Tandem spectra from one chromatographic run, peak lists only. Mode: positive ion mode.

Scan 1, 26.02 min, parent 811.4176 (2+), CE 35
strong (>30%): 680.0820 736.6264
medium (5-30%): 666.0574 680.9941 722.6647 737.5512 788.1080 801.6747 994.4561 1065.4829 1164.5632 1165.5815 1221.5474
weak (<5%): 793.1644

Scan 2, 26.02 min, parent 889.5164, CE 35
strong (>30%): 291.1070 369.1245 403.4314 426.9306 562.6317 640.3244 770.6623 803.2975 804.2560 845.3224 852.3823 871.2339 880.5065 881.6453

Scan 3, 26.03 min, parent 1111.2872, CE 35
strong (>30%): 570.4689 601.6189 879.8571 900.4468 1052.4363 1053.4518 1057.8704 1089.4517 1092.8691
medium (5-30%): 463.3036 654.1853 981.1553 982.8016 1079.3049

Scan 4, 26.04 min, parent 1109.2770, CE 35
strong (>30%): 1051.6479 1083.8545
medium (5-30%): 510.5245 570.9616 594.9160 658.1896 751.5141 849.7522 953.4399 979.3340 980.9434 1065.8331 1091.2341 1092.1471

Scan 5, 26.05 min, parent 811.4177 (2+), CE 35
strong (>30%): 680.0923 736.5830
medium (5-30%): 665.7908 666.5283 680.9603 722.6309 737.5472 788.0927 793.1829 801.7265 1065.4623 1164.5690 1165.5701 1221.6240

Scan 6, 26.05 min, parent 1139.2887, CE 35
strong (>30%): 1081.6259 1121.6663
weak (<5%): 1010.6306 1053.3348 1080.8113

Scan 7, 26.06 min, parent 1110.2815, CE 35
strong (>30%): 944.6500 1051.5371 1052.4836 1091.3873 1092.7026
medium (5-30%): 736.4746 980.5125 988.4668 1003.4592 1008.0377 1021.3359 1023.4041 1071.3169 1105.1726

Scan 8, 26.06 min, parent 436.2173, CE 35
strong (>30%): 192.1479 195.2186 341.1295 404.2089 418.1572
medium (5-30%): 224.0364 330.9107 344.3050 355.9067 392.1267 395.3539 413.7439 419.0203 420.9173

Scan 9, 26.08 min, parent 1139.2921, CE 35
strong (>30%): 1081.6063 1121.6428
medium (5-30%): 1010.6021
weak (<5%): 868.4026 1111.5237 1121.0127

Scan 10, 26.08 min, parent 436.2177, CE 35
strong (>30%): 195.1842 230.9565 249.0692 276.9489 302.2519 340.7745 363.0974 375.8622 390.1565 401.1248 404.1689 407.8170 417.8784 420.3382

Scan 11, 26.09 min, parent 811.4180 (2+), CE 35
strong (>30%): 680.0825 736.6074
medium (5-30%): 665.7945 666.5452 681.0216 722.6214 737.4152 788.1430 793.2651 801.7065 1065.5013 1164.5482 1165.5510 1221.6145

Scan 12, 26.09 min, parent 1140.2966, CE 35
strong (>30%): 1081.5308 1082.7260 1121.5601
medium (5-30%): 1122.6541
weak (<5%): 914.4066 1010.5692 1011.7031 1053.6921 1054.7253 1104.7322 1111.5295

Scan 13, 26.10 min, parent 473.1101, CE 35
strong (>30%): 387.0302 428.9478
medium (5-30%): 267.1162 411.0827
weak (<5%): 279.1588 309.1788 368.9927 454.9406

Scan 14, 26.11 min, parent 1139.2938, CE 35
strong (>30%): 1081.6570 1121.7251
medium (5-30%): 1010.7119
weak (<5%): 760.4670 1046.7957 1053.8054 1111.7798

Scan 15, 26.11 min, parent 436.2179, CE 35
strong (>30%): 153.1309 231.0025 276.8500 355.1018 383.1627 400.9839 406.7831 408.3651 418.4321
medium (5-30%): 137.1284 194.9852 275.1644 341.1309 372.0529

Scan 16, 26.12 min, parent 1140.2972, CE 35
strong (>30%): 1081.6089 1082.6774 1121.6168
medium (5-30%): 1122.7330
weak (<5%): 914.6542 915.4768 1010.4916 1011.7649 1053.7366

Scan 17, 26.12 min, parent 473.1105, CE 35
strong (>30%): 387.0385 429.0956
medium (5-30%): 267.1270 411.0761 428.4910
weak (<5%): 279.1278 309.1392 369.0836 455.0886

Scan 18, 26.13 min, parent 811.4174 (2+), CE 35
strong (>30%): 680.5284 736.5984
medium (5-30%): 666.1379 679.7891 722.5978 737.5077 787.8094 788.5526 793.1302 794.0618 1065.4907 1164.5386 1165.5890 1221.5568

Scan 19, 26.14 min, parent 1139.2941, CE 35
strong (>30%): 1081.7113 1121.6080
medium (5-30%): 1080.9602
weak (<5%): 879.3973 897.7002 914.4194 1010.5813 1053.5200 1111.6919

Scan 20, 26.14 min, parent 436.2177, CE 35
strong (>30%): 153.1474 192.1751 195.1002 341.1106 355.7116 392.9520 400.9361 404.3188 409.2781 417.4320 418.2792 420.9079
medium (5-30%): 248.7772 383.1658

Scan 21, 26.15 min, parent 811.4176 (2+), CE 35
strong (>30%): 679.8627 736.5825
medium (5-30%): 666.0721 680.5477 722.3821 723.1466 737.5072 787.8652 788.6014 793.1071 1065.5012 1164.5269 1165.5579 1221.5491

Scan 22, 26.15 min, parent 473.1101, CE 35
strong (>30%): 387.0267 428.9144
medium (5-30%): 267.0382 411.0547
weak (<5%): 309.1276 338.9185 369.0458 385.0876

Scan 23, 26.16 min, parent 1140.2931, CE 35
strong (>30%): 1081.5376 1082.6222 1121.6450 1122.6917
medium (5-30%): 1010.5814
weak (<5%): 1011.6503 1053.8666

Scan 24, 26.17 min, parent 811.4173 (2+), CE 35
strong (>30%): 679.8179 680.5720 736.5332
medium (5-30%): 666.1052 722.3903 723.0554 737.5119 787.8237 788.5901 793.2250 1065.4869 1164.5131 1165.5511 1221.4904

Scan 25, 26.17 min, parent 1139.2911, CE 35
strong (>30%): 1081.5706 1121.6248
weak (<5%): 654.5640 1010.5554 1053.5778

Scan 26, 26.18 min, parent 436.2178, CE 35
strong (>30%): 330.1123 347.1610 391.9568 394.9753 401.0191 404.1689 408.3024 418.1964 420.9892
medium (5-30%): 345.8480 362.3958 364.9966 380.1252 422.1671

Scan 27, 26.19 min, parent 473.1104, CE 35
strong (>30%): 387.0091 429.0093
medium (5-30%): 267.0591 385.0682 411.0302
weak (<5%): 309.1693 339.1191 369.0668 455.0282 456.9923

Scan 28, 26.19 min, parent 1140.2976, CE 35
strong (>30%): 1081.5820 1082.6943 1121.6064
medium (5-30%): 1010.5925 1122.6611
weak (<5%): 1053.5931 1111.7307

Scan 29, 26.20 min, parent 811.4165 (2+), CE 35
strong (>30%): 680.0904 736.3211 737.0157
medium (5-30%): 665.8327 666.5419 680.9938 722.6534 788.1202 793.6318 801.7360 1065.5503 1164.5165 1165.4751 1221.4956

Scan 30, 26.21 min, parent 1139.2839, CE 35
strong (>30%): 1081.5511 1121.7212
medium (5-30%): 1121.0618
weak (<5%): 883.6400 1010.5374 1025.0425 1053.6436 1111.7701

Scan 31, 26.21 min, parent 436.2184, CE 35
strong (>30%): 195.0602 242.0046 341.2896 350.1952 376.8892 389.9603 390.8701 392.1520 401.1501 404.1339 418.4196 421.2025 426.7992 427.7096

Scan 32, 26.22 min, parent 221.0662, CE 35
strong (>30%): 175.0554 176.9890 193.0461
medium (5-30%): 165.0420 179.9828 195.1130 200.0719 203.1717 205.0491 210.9830
weak (<5%): 151.1490 161.0891 178.9621 208.1914

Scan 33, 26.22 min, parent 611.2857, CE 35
strong (>30%): 397.2171 398.2287 448.2015 449.2184
medium (5-30%): 195.0927 196.0760 366.1733 369.2172 399.1865 436.1682 437.1531 450.2030 578.2397 579.2957

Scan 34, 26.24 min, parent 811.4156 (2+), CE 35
strong (>30%): 680.0800 736.6244
medium (5-30%): 665.7618 666.4333 681.0048 722.6241 737.5491 788.1396 793.6231 801.7349 1065.4827 1164.5022 1165.5121 1221.6416

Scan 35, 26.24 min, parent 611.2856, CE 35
strong (>30%): 397.2870 398.2811 448.2383 449.2343 578.2450
medium (5-30%): 195.1047 236.2316 366.2273 369.2624 399.2949 436.1699 437.1879 450.3334 579.3599

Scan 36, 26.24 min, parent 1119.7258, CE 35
strong (>30%): 494.2001 496.1037 609.3697 872.6895 942.4165
medium (5-30%): 943.1056 1001.0576

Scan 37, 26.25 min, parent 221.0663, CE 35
strong (>30%): 175.0556 177.0490 192.9837 203.1195
medium (5-30%): 162.7935 165.1119 194.9762 200.1579 204.8176 210.8907
weak (<5%): 133.0220 137.1362 160.9657 179.0784

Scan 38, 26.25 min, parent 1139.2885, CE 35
strong (>30%): 1081.5403 1121.6948
weak (<5%): 1010.4490 1053.4369 1082.2227 1111.6335

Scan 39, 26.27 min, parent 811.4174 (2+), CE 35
strong (>30%): 680.0958 736.3185 737.0345 788.2178 1164.5557
medium (5-30%): 666.0592 681.0181 722.5622 793.5777 801.7769 1065.4541 1066.4962 1165.5039 1221.5743

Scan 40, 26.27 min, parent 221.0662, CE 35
strong (>30%): 175.0884 177.0466 192.9857 203.1060
medium (5-30%): 148.8879 151.1773 178.8802 195.1007 200.1150 205.0872 212.1100
weak (<5%): 163.1807 166.9967 197.1790

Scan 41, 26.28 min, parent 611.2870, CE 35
strong (>30%): 397.2692 398.3041 448.2620 449.2447 578.2656
medium (5-30%): 195.1223 236.1896 366.2489 368.2085 369.3075 399.2728 436.2589 437.2601 450.2355

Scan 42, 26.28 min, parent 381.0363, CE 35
strong (>30%): 312.0220 312.9582

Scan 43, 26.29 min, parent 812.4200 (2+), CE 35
strong (>30%): 681.0826 736.8670 737.5746
medium (5-30%): 666.2490 667.0131 680.2090 723.5942 738.5867 789.0276 794.4466 802.9665 1067.4841 1165.4911 1166.5305

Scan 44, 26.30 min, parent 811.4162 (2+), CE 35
strong (>30%): 680.0555 736.5659
medium (5-30%): 666.1229 681.0314 722.6293 727.6059 737.4848 788.1032 793.1457 794.0518 1065.5259 1164.5735 1165.6025 1221.6044

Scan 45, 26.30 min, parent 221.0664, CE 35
strong (>30%): 175.0017 176.9657 192.9988
medium (5-30%): 165.0698 179.1716 180.1192 194.9306 200.0437 203.0805 205.0079 210.9472
weak (<5%): 178.2071 189.0418 190.9753

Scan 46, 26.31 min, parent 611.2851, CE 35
strong (>30%): 397.3054 398.2950 448.2623 449.2390 578.2407
medium (5-30%): 195.1039 236.1479 366.2350 369.2432 399.3270 436.1798 437.1786 450.2100 579.3060

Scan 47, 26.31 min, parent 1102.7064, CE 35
strong (>30%): 665.2334 666.3312 1084.6504
medium (5-30%): 485.3573 486.2714 607.1901 608.3005 647.2709 648.3956 892.4766 893.4448 971.5264 1044.5278 1083.7158

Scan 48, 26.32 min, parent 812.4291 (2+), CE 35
strong (>30%): 681.0516 737.1999
medium (5-30%): 666.7504 680.3589 723.5563 738.0524 789.0137 794.5005 802.6329 1164.7015 1165.5383 1166.5216 1223.6113
weak (<5%): 793.8936

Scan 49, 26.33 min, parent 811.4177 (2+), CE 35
strong (>30%): 680.0700 736.5817
medium (5-30%): 665.7897 666.5355 681.0627 722.4338 723.0670 737.4775 788.0792 793.6366 801.6826 1065.4985 1164.5157 1165.5347

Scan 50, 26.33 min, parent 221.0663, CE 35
strong (>30%): 175.0723 176.9964 192.9640
medium (5-30%): 165.1105 179.0365 180.0908 199.9653 203.2153 204.8563 212.1943
weak (<5%): 135.0246 149.0915 150.8167 195.0144

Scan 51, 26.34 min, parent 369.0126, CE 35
strong (>30%): 154.9692 352.9360
medium (5-30%): 197.1239 215.0569 327.2083 351.0291
weak (<5%): 137.0384 279.0979 302.7955 324.3295 325.1272 337.0640 349.9336

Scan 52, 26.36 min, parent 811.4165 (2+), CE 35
strong (>30%): 680.1140 736.5609
medium (5-30%): 666.0325 680.9017 722.6637 737.5277 787.8746 788.5880 793.2332 801.6564 1065.4685 1164.4994 1165.5459 1221.5471

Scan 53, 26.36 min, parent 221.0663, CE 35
strong (>30%): 175.0529 176.9684 193.0796 200.0134
medium (5-30%): 149.1294 151.0790 165.0881 178.1172 178.9832 202.9172 204.8812 211.2564
weak (<5%): 113.0848 212.1017

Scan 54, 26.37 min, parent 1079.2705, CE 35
strong (>30%): 658.1835 740.3472 965.9656 989.7389 990.9558 1021.8201 1042.9482 1058.6404 1060.9619
medium (5-30%): 529.1309 786.5245 947.9645 1020.7834

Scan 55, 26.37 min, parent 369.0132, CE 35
strong (>30%): 154.9750 353.0172
medium (5-30%): 197.0690 214.9682 327.0579 350.3334
weak (<5%): 302.9532 309.3863 324.2112 325.1438 328.1390 336.9879 342.8974 351.1602

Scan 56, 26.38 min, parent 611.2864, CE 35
strong (>30%): 397.2561 398.2832 448.2142 449.2379 578.2750
medium (5-30%): 195.0448 365.4036 366.2449 369.2940 399.2739 436.2433 437.1562 450.2853 579.3134

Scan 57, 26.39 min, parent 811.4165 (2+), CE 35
strong (>30%): 680.1086 736.5612
medium (5-30%): 665.7845 666.5285 681.0668 722.6288 737.4921 787.8242 788.4500 793.1844 801.7262 1164.5526 1165.5431 1221.5725

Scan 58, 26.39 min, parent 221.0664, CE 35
strong (>30%): 175.0883 176.9565 193.1548
medium (5-30%): 131.0766 147.1922 151.1591 165.0560 178.8983 190.8987 195.1108 200.0518 203.1330 205.0740 208.1899

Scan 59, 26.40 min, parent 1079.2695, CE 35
strong (>30%): 480.2352 989.1221 1047.2429 1060.7816

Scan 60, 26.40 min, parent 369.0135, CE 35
strong (>30%): 154.9348
medium (5-30%): 197.0452 215.0402 350.9281 352.9742
weak (<5%): 121.0116 136.9123 213.1878 302.8234 323.0522 324.2259 327.1957 333.0794 349.8217

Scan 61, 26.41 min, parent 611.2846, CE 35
strong (>30%): 397.3357 398.2974 448.2176 449.2607 578.2020
medium (5-30%): 195.1104 236.1683 366.2749 369.2827 399.2312 436.2492 437.2112 450.2485 579.2205

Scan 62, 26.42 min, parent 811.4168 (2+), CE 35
strong (>30%): 680.5188 736.6118
medium (5-30%): 666.0824 679.7643 722.3146 723.0435 737.4356 788.1541 793.2661 801.7515 1065.4800 1164.5438 1165.5609 1221.5754

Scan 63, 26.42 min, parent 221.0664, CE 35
strong (>30%): 175.0240 177.1147 192.9487 203.1734 204.8778
medium (5-30%): 149.0988 165.0883 178.9837 180.0107 194.9792 199.9858 209.0327
weak (<5%): 201.0203 212.0925

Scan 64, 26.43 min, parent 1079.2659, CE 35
strong (>30%): 809.6808 1046.5159 1060.7144
medium (5-30%): 675.9706 1024.8228

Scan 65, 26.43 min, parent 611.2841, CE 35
strong (>30%): 397.3295 398.2902 448.2396 449.2460 578.2693
medium (5-30%): 195.1056 196.1647 366.3089 369.3022 399.2999 436.2563 437.1799 450.2942 579.3011

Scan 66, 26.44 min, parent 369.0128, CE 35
strong (>30%): 155.0163 352.9639
medium (5-30%): 197.0363 214.9796 327.1920 337.3260 351.0642
weak (<5%): 137.0291 255.1960 302.9919 325.2090 350.2470

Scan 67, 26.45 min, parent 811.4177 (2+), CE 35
strong (>30%): 680.0666 736.5858
medium (5-30%): 665.8779 666.6032 681.0714 722.5955 737.4722 788.1085 793.2366 801.7493 1065.4922 1164.5752 1165.5759 1221.5723

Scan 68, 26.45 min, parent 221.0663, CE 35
strong (>30%): 177.0568 193.0288
medium (5-30%): 149.1117 165.0255 174.9800 180.0373 195.1582 199.8860 203.0389 204.9299
weak (<5%): 166.9554 189.1278 205.7941 218.0662

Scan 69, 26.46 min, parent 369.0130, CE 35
strong (>30%): 155.0172 353.0528
medium (5-30%): 197.2228 215.0951 327.2192 351.1492
weak (<5%): 121.0838 302.9471 323.2603 325.2180 332.8305 350.2952

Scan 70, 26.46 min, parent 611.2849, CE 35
strong (>30%): 397.2015 398.2378 448.1822 449.1973 578.2679
medium (5-30%): 195.1633 196.2192 366.2554 369.2124 399.3066 436.3446 437.2322 450.2618 579.2771

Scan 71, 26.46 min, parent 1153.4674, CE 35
strong (>30%): 1087.6915 1126.9331 1129.9758
medium (5-30%): 478.1996 609.1895 889.6002 982.4615 1016.0028 1031.1941 1038.0446 1064.7683 1071.6106 1110.2383 1124.6172

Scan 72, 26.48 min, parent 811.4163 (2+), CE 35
strong (>30%): 680.0533 736.5814
medium (5-30%): 666.1088 681.0401 722.3862 723.0842 737.4964 788.1319 789.0486 793.1390 1065.4611 1164.5510 1165.5308 1221.5688

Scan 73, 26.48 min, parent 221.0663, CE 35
strong (>30%): 149.1009 177.0313 193.0527
medium (5-30%): 164.9606 166.9102 175.0169 178.9351 179.8659 191.0688 195.0038 203.1213 205.0745 208.8361 211.0697

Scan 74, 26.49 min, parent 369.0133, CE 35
strong (>30%): 154.8700
medium (5-30%): 197.1326 214.9884 351.0659 353.0091
weak (<5%): 121.0730 137.0362 302.9956 333.1304

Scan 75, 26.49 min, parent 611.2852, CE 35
strong (>30%): 397.3849 398.2404 448.2007 449.2127
medium (5-30%): 195.0701 196.1981 366.2393 369.2797 399.2868 436.2363 437.1511 450.2124 578.1967 579.2580

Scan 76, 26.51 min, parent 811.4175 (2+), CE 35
strong (>30%): 680.0943 736.6249
medium (5-30%): 666.0231 680.9835 722.6561 737.4659 788.1546 793.6669 801.6709 1065.5562 1164.5540 1165.5245 1221.5475 1222.5850

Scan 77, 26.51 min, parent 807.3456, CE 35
strong (>30%): 613.1962 775.1910
medium (5-30%): 645.1702 652.2251 684.2699
weak (<5%): 490.3018

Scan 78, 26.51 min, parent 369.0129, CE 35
strong (>30%): 154.9748
medium (5-30%): 197.1094 215.0725 351.0838 353.0273
weak (<5%): 136.8779 302.9498 327.2899

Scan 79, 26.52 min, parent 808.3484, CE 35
strong (>30%): 613.2645 775.2152 776.2184
medium (5-30%): 614.2604 645.1857 646.1808 684.2368
weak (<5%): 522.2499 652.2678 653.3487 685.1848

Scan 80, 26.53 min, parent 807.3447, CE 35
strong (>30%): 613.2497 775.2008
medium (5-30%): 645.2668 684.2496
weak (<5%): 652.2558

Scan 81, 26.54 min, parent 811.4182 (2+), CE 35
strong (>30%): 680.0914 736.5785
medium (5-30%): 666.0543 681.0349 722.6362 727.9830 737.4989 788.0406 793.6720 801.7275 1065.5156 1164.4711 1165.4637 1221.5747

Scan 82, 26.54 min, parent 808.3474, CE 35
strong (>30%): 613.2205 775.2051 776.2520
medium (5-30%): 614.2001 645.1467 646.1996 684.1643
weak (<5%): 652.2031 653.2364 685.1660

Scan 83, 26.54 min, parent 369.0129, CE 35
strong (>30%): 154.9048
medium (5-30%): 197.0839 215.0539 350.7863
weak (<5%): 136.9613 153.1828 302.9993 333.0484 353.0605

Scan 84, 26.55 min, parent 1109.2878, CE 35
strong (>30%): 1051.7202 1091.5044
medium (5-30%): 755.2476 853.9884 952.5858 953.9630 1001.8225 1004.4436 1050.7217 1078.7734
weak (<5%): 1001.2036

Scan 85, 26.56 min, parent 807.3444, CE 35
strong (>30%): 613.2386 775.2433
medium (5-30%): 645.1801 684.1743
weak (<5%): 652.2213

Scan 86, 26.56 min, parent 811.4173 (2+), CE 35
strong (>30%): 680.0648 736.5920
medium (5-30%): 666.0130 681.0493 722.6419 737.5137 788.0347 793.3096 801.6777 1065.4963 1164.5872 1165.5808 1221.5310
weak (<5%): 788.9854

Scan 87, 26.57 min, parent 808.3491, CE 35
strong (>30%): 775.2497 776.2532
medium (5-30%): 613.2079 614.2462 645.1548 684.1610
weak (<5%): 646.1919 652.1746 653.2040

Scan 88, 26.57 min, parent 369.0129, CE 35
strong (>30%): 154.9847
medium (5-30%): 197.1062 214.9604 350.8741 352.9889
weak (<5%): 136.9955 247.0974 302.8310

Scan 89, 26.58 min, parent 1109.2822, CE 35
strong (>30%): 1051.5126 1060.2793 1091.7758
medium (5-30%): 659.4539 842.4185 848.3271 976.6487 980.7885 987.3171 994.4310 1034.2073 1077.4551 1078.1200 1090.7430

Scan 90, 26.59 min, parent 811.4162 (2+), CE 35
strong (>30%): 736.6160
medium (5-30%): 666.1380 679.7998 680.5179 722.6481 737.5334 787.8796 788.5845 793.1078 801.7756 1065.5107 1164.5205 1165.5732 1221.5537

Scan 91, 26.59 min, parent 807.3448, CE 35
strong (>30%): 613.2966 775.1996
medium (5-30%): 645.2167 652.2548 684.1682

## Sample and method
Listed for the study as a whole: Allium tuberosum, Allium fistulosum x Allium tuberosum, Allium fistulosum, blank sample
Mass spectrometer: LTQ-FT (Thermo Fisher Scientific)
This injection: tissue: leaf; organism: Allium fistulosum; cultivar: Nissatonegi
Dataset: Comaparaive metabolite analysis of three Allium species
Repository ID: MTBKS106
